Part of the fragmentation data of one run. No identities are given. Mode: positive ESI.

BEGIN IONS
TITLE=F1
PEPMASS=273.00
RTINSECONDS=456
95.084 30
123.081 82
133.104 72
151.076 64
151.109 29
161.092 32
169.086 89
179.105 51
197.121 35
255.157 100
END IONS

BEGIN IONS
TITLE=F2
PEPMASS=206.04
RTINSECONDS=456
73.029 63
84.960 46
128.049 19
146.063 50
147.062 100
END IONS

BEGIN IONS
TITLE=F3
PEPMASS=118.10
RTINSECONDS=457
55.935 22
58.065 100
59.073 27
59.929 5
71.930 29
72.937 73
76.925 4
89.941 12
END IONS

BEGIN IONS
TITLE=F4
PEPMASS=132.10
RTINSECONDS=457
55.931 13
62.930 18
71.929 25
72.936 69
73.933 15
73.938 25
89.940 19
90.903 100
90.938 39
117.056 10
END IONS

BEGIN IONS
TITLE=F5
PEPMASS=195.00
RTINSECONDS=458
51.940 28
79.051 53
95.047 25
107.044 54
139.003 46
149.096 16
151.086 64
159.110 66
163.080 100
177.091 35
END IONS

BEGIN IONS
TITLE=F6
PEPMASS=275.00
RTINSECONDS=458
123.080 21
151.069 17
152.075 30
170.091 28
171.089 25
188.013 22
215.025 100
217.081 18
239.030 50
257.052 26
END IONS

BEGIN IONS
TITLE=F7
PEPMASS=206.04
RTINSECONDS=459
73.031 16
146.057 88
160.085 69
160.097 23
178.117 24
188.070 100
END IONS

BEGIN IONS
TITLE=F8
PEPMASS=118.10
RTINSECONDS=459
55.934 22
58.065 100
59.073 36
71.929 39
72.936 88
89.940 26
END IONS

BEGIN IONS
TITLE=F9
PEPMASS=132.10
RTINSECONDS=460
55.935 31
62.930 26
71.930 26
72.928 11
72.938 44
73.935 18
90.903 100
90.976 12
103.952 8
103.960 13
END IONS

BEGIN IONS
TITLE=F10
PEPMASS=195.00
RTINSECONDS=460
55.017 10
121.069 57
131.086 11
135.041 49
136.051 16
151.111 6
163.074 100
END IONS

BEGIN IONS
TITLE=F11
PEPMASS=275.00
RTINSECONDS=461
110.974 20
127.868 21
160.022 24
188.015 34
215.026 82
229.044 57
230.027 19
239.033 29
257.031 100
257.108 20
END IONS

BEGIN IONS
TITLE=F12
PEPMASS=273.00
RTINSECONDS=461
77.040 8
95.084 19
105.068 22
123.079 100
141.086 12
151.075 65
169.086 72
187.093 19
203.026 10
255.155 30
END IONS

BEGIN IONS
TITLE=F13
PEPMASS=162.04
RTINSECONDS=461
56.965 5
57.936 5
70.067 6
73.028 100
82.010 4
89.943 9
116.070 30
134.065 5
END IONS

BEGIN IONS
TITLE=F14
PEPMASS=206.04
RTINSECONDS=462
73.029 100
END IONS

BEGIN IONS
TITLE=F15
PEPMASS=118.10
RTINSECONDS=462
55.935 28
58.065 100
59.073 23
71.930 24
72.937 87
76.931 5
89.939 18
END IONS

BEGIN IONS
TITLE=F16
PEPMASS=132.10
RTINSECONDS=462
55.933 8
58.065 5
62.928 23
71.927 22
72.937 100
73.937 33
89.938 23
90.901 63
102.951 14
END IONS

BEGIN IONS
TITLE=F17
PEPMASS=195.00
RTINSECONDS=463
77.036 79
79.051 100
91.055 86
121.064 25
136.043 79
149.090 55
163.077 43
END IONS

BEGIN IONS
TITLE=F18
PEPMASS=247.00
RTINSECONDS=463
119.084 6
129.068 4
147.116 23
157.101 8
165.129 14
175.113 9
193.121 12
211.133 100
229.142 14
END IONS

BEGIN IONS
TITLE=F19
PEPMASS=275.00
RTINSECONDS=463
147.026 37
171.025 100
189.014 21
189.031 21
257.167 49
END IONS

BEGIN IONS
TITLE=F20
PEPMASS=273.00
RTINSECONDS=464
73.030 23
84.076 19
95.090 20
123.078 53
151.081 17
151.114 100
169.087 71
197.123 29
255.115 32
255.169 32
END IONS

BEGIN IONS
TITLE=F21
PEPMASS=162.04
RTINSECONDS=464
73.028 100
116.070 33
END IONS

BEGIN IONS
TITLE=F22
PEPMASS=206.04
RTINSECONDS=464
118.067 100
160.096 78
189.039 84
END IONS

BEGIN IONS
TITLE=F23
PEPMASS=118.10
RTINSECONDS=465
55.935 16
56.940 5
58.065 100
59.072 24
59.927 5
71.929 30
72.937 74
89.939 10
END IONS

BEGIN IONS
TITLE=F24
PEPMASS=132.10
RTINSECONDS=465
55.933 10
62.928 44
71.930 48
72.935 92
73.939 75
77.039 16
86.094 13
89.937 22
89.941 13
90.903 100
END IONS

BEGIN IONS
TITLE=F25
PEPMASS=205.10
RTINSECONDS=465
55.934 26
115.056 28
117.062 38
118.064 38
146.060 32
149.020 70
160.035 100
163.932 22
188.076 12
205.097 13
END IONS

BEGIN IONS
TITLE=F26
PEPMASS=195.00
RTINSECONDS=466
79.053 69
91.055 53
119.083 36
123.082 37
136.043 39
149.071 67
149.097 94
159.084 42
167.096 100
177.060 29
END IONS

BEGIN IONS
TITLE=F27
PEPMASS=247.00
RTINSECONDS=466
123.113 11
129.074 6
147.115 23
157.097 7
165.132 11
175.107 7
193.121 16
211.133 100
229.141 19
229.155 7
END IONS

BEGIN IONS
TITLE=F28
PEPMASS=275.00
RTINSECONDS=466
129.065 73
239.077 100
END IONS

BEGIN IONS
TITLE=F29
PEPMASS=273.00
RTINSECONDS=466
105.071 40
123.084 39
133.101 100
179.108 38
197.114 61
215.045 45
237.150 51
255.110 42
255.154 31
255.165 31
END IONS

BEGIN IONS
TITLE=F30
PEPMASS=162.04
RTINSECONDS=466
70.065 21
73.028 100
97.969 8
116.069 28
134.076 7
END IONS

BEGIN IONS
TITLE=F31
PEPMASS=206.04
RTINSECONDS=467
147.065 74
150.024 100
END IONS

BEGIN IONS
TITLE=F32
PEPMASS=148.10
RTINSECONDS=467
77.039 100
END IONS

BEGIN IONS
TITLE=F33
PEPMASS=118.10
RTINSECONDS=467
55.934 22
56.944 4
58.065 100
59.073 29
59.930 5
71.928 35
72.936 93
76.932 6
89.939 24
END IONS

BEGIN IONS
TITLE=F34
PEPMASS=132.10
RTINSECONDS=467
55.934 19
62.930 13
71.931 17
72.931 32
72.937 22
73.938 43
89.942 13
90.903 100
90.940 24
113.951 12
END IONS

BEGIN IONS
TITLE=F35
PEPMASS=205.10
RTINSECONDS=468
115.059 9
130.925 40
146.064 100
188.072 48
END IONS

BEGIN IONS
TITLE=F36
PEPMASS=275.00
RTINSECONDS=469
67.053 64
123.076 52
239.043 48
257.100 75
257.158 50
257.175 100
END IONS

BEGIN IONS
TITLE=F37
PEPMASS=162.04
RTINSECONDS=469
70.065 15
73.028 100
116.071 34
134.067 5
END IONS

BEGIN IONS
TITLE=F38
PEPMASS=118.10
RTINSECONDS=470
55.934 29
56.050 4
58.065 100
59.073 27
59.929 5
71.929 26
72.936 72
89.940 27
END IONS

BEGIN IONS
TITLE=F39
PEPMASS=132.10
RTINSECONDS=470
55.933 35
62.927 25
71.929 11
72.932 62
73.936 29
89.938 23
90.903 100
90.946 32
113.962 13
132.100 52
END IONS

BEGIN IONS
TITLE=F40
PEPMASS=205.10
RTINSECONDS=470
91.053 28
118.066 73
130.929 66
145.911 35
146.056 12
146.958 35
149.025 100
188.068 53
END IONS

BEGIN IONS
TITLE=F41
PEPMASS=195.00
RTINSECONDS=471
107.054 96
117.069 100
121.026 51
135.072 54
149.060 85
149.098 28
167.064 90
END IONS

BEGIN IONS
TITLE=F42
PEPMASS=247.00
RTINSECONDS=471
120.076 38
139.046 20
159.116 87
183.134 23
201.108 24
211.135 100
229.090 52
229.121 26
END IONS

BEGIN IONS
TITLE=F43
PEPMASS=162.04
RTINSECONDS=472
70.066 28
73.028 100
102.940 5
116.071 43
146.096 12
END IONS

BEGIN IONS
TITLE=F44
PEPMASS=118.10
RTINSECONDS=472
55.934 17
58.065 100
59.073 27
71.930 34
72.937 73
89.942 26
END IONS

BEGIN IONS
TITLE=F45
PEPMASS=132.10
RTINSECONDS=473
55.933 12
62.928 29
62.984 14
72.937 68
73.939 60
89.937 17
90.903 100
90.938 33
103.950 12
END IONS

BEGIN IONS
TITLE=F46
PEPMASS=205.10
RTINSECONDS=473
91.057 11
115.052 100
130.924 40
146.062 56
149.019 85
188.080 16
END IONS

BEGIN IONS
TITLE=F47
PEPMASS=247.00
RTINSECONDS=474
117.077 34
158.078 100
159.093 27
229.138 88
END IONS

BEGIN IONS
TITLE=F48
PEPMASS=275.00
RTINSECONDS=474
123.081 5
189.028 7
192.992 20
215.974 7
229.096 29
257.170 100
END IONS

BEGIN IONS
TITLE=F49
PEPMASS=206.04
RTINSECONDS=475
100.954 100
END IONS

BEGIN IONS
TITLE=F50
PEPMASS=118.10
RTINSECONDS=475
55.934 16
58.064 100
59.073 26
71.928 34
72.938 83
76.932 14
89.938 24
END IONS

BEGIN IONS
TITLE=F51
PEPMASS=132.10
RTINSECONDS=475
55.933 29
72.934 83
73.935 34
73.942 15
89.941 30
90.904 100
90.940 34
100.886 12
103.959 16
113.963 32
END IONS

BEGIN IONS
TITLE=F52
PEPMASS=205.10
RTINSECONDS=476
118.919 42
130.062 16
143.073 35
146.062 52
149.027 100
187.122 53
END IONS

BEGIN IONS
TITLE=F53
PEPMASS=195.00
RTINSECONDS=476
67.052 10
77.041 73
79.057 90
83.048 11
83.087 11
91.052 24
107.087 13
149.094 100
159.119 32
163.080 36
END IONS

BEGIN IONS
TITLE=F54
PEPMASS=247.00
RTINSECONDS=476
201.128 47
229.121 100
END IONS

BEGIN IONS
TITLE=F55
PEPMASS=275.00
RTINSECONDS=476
86.030 6
189.028 100
END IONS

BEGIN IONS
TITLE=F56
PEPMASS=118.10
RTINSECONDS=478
55.935 17
58.064 100
59.073 27
71.929 46
72.937 71
76.930 6
89.941 21
END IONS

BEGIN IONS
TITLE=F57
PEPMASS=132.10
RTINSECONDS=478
55.934 21
62.930 13
71.928 24
72.934 63
73.937 14
89.938 18
90.904 100
90.940 47
103.955 14
113.957 26
END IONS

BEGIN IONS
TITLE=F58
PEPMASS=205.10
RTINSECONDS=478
116.061 100
118.067 50
121.062 51
130.076 53
130.927 80
145.104 84
146.059 84
149.026 57
149.094 57
END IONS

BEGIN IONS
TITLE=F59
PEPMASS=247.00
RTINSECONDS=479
124.082 97
205.047 100
END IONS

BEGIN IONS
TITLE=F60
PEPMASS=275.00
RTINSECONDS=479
93.070 7
143.071 6
159.081 20
189.027 100
END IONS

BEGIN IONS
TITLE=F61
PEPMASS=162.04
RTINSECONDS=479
55.936 5
57.935 6
70.061 5
73.028 100
88.076 8
98.962 4
116.070 42
126.892 10
END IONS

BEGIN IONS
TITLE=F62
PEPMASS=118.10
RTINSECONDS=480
55.933 27
58.065 100
59.073 18
59.930 6
71.928 29
72.937 91
89.939 13
END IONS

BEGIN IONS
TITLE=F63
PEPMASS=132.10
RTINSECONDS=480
55.934 22
62.928 17
62.980 13
71.928 29
72.933 71
73.937 44
86.095 14
89.939 16
90.904 100
113.956 26
END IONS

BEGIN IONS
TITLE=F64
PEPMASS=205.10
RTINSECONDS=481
118.061 35
123.085 18
129.068 9
130.922 42
144.089 29
146.066 10
149.025 20
159.085 41
187.034 44
188.072 100
END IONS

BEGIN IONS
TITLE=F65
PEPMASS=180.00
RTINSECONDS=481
133.086 100
END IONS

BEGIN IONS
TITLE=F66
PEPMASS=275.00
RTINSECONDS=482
130.064 58
187.859 93
188.070 94
200.857 97
215.026 100
END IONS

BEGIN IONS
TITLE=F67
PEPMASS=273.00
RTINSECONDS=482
81.066 69
105.069 52
115.035 44
123.079 79
151.073 38
164.869 39
169.082 40
185.057 42
255.039 33
255.153 100
END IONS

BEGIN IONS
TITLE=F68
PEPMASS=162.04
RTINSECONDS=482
51.023 6
70.064 13
73.028 100
116.071 58
END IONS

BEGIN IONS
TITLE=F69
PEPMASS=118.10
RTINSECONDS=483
55.934 22
58.065 95
59.073 29
59.929 6
71.929 44
72.938 100
76.932 7
89.939 29
END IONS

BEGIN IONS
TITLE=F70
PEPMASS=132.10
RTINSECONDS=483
55.933 25
62.929 30
71.935 14
72.937 61
73.937 41
88.012 12
89.936 28
90.903 100
90.940 24
113.958 31
END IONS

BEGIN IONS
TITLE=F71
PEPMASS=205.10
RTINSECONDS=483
55.934 8
84.007 28
96.042 20
117.062 44
130.923 47
146.068 37
149.020 100
171.955 27
188.068 84
END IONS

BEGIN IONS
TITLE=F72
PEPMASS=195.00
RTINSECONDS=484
65.040 46
77.039 100
79.054 38
81.070 51
93.068 41
93.072 69
149.092 87
163.076 73
END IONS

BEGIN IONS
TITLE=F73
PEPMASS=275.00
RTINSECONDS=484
127.886 12
130.067 25
159.084 56
212.873 16
229.099 100
END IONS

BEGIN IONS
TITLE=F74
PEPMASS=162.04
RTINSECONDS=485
58.942 10
70.062 4
70.068 8
73.028 100
116.070 46
144.051 12
END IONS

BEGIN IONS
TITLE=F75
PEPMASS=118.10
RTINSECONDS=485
55.934 26
56.942 5
58.065 87
59.072 35
71.929 37
72.937 100
89.938 21
END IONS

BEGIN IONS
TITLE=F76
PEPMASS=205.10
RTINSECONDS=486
105.066 49
117.075 51
130.921 91
144.078 38
146.060 96
159.121 100
188.070 22
END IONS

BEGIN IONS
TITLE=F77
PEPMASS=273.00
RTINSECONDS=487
69.074 15
81.076 16
95.083 35
123.083 55
127.072 41
129.092 72
151.076 100
157.980 34
168.038 23
169.088 24
END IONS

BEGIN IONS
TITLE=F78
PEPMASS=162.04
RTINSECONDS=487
70.065 6
73.029 100
99.970 7
116.064 14
116.075 7
END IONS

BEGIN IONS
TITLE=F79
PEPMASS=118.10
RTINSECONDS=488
55.934 28
57.890 4
58.065 100
59.073 27
71.929 39
72.937 76
76.932 9
89.938 23
END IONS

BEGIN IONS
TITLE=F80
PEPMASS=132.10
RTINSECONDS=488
55.936 30
56.936 5
62.928 24
71.930 48
72.935 94
73.939 44
89.940 24
90.903 100
90.938 25
103.953 32
END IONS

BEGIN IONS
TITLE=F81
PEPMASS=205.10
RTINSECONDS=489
81.071 16
93.075 6
118.062 13
141.072 7
146.061 100
146.098 29
187.074 16
188.063 32
188.076 8
END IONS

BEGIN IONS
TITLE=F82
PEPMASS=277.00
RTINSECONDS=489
219.093 100
END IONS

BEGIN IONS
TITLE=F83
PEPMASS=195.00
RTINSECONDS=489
108.055 16
121.036 100
135.038 47
135.060 35
152.063 25
163.078 13
167.111 26
177.092 81
177.122 40
END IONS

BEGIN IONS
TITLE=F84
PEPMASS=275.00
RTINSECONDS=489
65.039 58
195.049 100
END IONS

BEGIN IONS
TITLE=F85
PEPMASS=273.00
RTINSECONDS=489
72.081 11
123.082 58
144.049 31
205.073 56
209.045 38
237.144 100
241.817 61
254.853 21
END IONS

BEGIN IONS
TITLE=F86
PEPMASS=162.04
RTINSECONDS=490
70.063 15
73.028 100
116.069 47
134.057 13
134.066 8
144.058 5
END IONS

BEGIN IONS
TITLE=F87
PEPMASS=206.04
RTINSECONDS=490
73.028 100
END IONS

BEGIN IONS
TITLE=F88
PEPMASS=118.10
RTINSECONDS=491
55.934 18
56.051 9
57.889 5
57.899 5
58.065 100
59.074 24
71.930 27
72.936 82
89.938 10
89.949 4
END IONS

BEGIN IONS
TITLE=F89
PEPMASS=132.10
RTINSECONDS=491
55.936 26
56.940 8
62.929 23
71.929 26
72.936 68
73.937 46
89.937 44
90.904 100
90.938 23
END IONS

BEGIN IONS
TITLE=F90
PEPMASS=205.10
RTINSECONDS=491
81.074 100
118.061 54
130.927 85
131.085 56
132.082 28
145.099 74
149.019 75
159.116 31
177.131 99
188.075 51
END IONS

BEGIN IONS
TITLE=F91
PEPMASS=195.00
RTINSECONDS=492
77.041 15
89.061 25
91.060 25
105.067 35
121.060 100
149.091 32
149.099 74
163.073 88
177.084 35
END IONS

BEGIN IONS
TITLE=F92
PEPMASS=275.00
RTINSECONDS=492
130.065 34
142.063 21
159.089 83
170.053 23
211.085 26
229.095 100
229.112 27
END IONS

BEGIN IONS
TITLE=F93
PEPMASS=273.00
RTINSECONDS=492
69.072 36
85.031 80
105.071 22
120.886 48
123.083 48
125.097 73
129.088 98
155.075 54
237.158 100
END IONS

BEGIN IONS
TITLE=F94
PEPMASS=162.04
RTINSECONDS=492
51.022 8
55.935 4
70.061 16
73.027 100
77.038 5
82.012 5
116.070 50
END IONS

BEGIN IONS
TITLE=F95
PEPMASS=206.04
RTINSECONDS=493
160.095 100
END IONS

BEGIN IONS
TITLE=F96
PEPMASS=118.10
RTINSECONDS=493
55.935 28
56.942 10
58.064 100
59.072 27
71.928 42
72.938 100
89.941 30
END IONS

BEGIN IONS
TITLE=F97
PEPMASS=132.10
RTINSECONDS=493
55.937 5
62.928 34
71.927 15
72.933 62
73.937 49
86.102 10
89.942 10
90.902 100
90.945 17
113.960 11
END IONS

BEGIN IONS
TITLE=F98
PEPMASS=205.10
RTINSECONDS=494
118.067 100
128.069 26
149.020 28
159.094 19
END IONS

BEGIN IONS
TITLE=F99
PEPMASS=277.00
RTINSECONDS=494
277.050 71
277.094 100
277.109 21
277.123 85
277.140 50
277.159 99
277.210 64
END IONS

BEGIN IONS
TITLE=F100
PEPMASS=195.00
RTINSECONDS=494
78.041 23
93.068 19
95.092 13
136.045 46
137.093 15
163.079 100
END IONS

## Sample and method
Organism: Mus musculus
Acquired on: ABI Sciex 5600 TripleTOF
Treatment: none (chow diet)
Material: serum
Genotype: Ahr knockout (Ahr-/-)
This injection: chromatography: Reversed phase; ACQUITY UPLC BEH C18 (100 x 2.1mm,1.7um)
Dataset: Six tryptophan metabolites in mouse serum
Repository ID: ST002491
